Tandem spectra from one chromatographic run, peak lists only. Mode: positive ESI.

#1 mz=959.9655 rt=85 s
m_z <- c(959.9668, 958.0057, 367.9426, 267.9553, 726.7017, 950.0069, 788.8341, 421.3639, 836.6063, 864.8243, 436.9366, 919.8776, 921.9786, 239.0941)
rel_int <- c(100, 15, 13, 11, 11, 11, 9, 9, 9, 8, 7, 6, 6, 5)

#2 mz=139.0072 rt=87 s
m_z <- c(116.9862, 98.9746, 139.0048, 128.0169, 116.9661, 78.9862, 134.9920)
rel_int <- c(100, 59, 40, 17, 16, 15, 14)

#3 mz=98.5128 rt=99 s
m_z <- c(96.0107, 86.9866, 87.0100, 95.0123, 90.9480)
rel_int <- c(100, 39, 33, 27, 22)

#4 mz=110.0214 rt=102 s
m_z <- c(87.0047, 96.0101, 99.0136, 97.0143, 100.9398, 99.9487, 82.9647, 100.0794)
rel_int <- c(100, 47, 33, 8, 7, 5, 4, 4)

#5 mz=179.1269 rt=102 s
m_z <- c(119.0510, 179.1258, 116.9864, 158.0245, 128.0454, 167.0417, 131.9732, 120.0531, 171.9679, 113.9649, 102.9711, 102.0080, 134.9989, 153.0155)
rel_int <- c(100, 85, 26, 21, 20, 19, 15, 14, 14, 13, 12, 12, 11, 11)

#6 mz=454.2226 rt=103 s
m_z <- c(454.2253, 146.0641, 408.2175, 197.1076, 432.5095, 187.0695, 188.0065, 295.8910, 401.1394, 172.0713, 243.0471, 421.4764, 245.0247, 213.0333)
rel_int <- c(100, 11, 11, 10, 10, 9, 9, 9, 9, 9, 9, 9, 8, 8)

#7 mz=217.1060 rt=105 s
m_z <- c(217.1037, 173.9848, 132.9574, 175.9649, 192.9821, 98.9753, 150.9698, 149.0071, 174.9720, 155.0090, 143.9739, 201.1099, 114.9495, 203.1507)
rel_int <- c(100, 30, 18, 11, 11, 10, 8, 6, 6, 5, 5, 5, 5, 5)

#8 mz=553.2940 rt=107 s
m_z <- c(553.2922, 475.7422, 129.1025, 115.9605, 133.9711, 136.0699, 527.4916, 544.0120, 266.1196, 536.9946, 538.5120, 544.5027, 302.8971, 187.1494)
rel_int <- c(100, 89, 62, 50, 50, 50, 35, 35, 34, 34, 32, 31, 29, 28)

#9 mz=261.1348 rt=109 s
m_z <- c(261.1380, 132.1077, 195.0221, 219.0312, 131.0046, 155.1146, 171.0751, 198.1131, 214.1485, 200.9565, 229.1271, 85.0259, 152.1066, 117.0695)
rel_int <- c(100, 33, 26, 17, 14, 13, 13, 13, 11, 11, 11, 10, 10, 10)

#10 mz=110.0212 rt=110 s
m_z <- c(87.0050, 96.0107, 82.9998, 98.0156, 86.0055, 90.0082, 99.0060, 107.0176, 100.0342, 93.8616, 90.9487, 108.0116)
rel_int <- c(100, 58, 14, 13, 12, 12, 11, 11, 10, 10, 9, 8)

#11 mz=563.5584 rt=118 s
m_z <- c(563.5529, 136.0642, 428.0349, 508.0010, 464.1278, 253.0285, 410.0298, 453.9258, 218.1618, 266.8960, 492.4878, 529.5773, 560.7714, 86.0950)
rel_int <- c(100, 89, 89, 57, 34, 25, 23, 21, 19, 19, 19, 19, 19, 19)

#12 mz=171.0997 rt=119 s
m_z <- c(171.0994, 90.9028, 167.9751, 129.0732, 100.9948, 94.0746, 128.0000, 110.0682, 126.9238, 131.0919, 152.0074, 130.0052, 147.9449)
rel_int <- c(100, 14, 13, 12, 12, 11, 10, 9, 9, 9, 8, 6, 5)

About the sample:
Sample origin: Mus musculus
Acquired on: maXis
Preparation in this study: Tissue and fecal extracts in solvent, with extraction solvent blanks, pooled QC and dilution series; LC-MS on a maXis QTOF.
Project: CalTech murine model autism study
Keywords: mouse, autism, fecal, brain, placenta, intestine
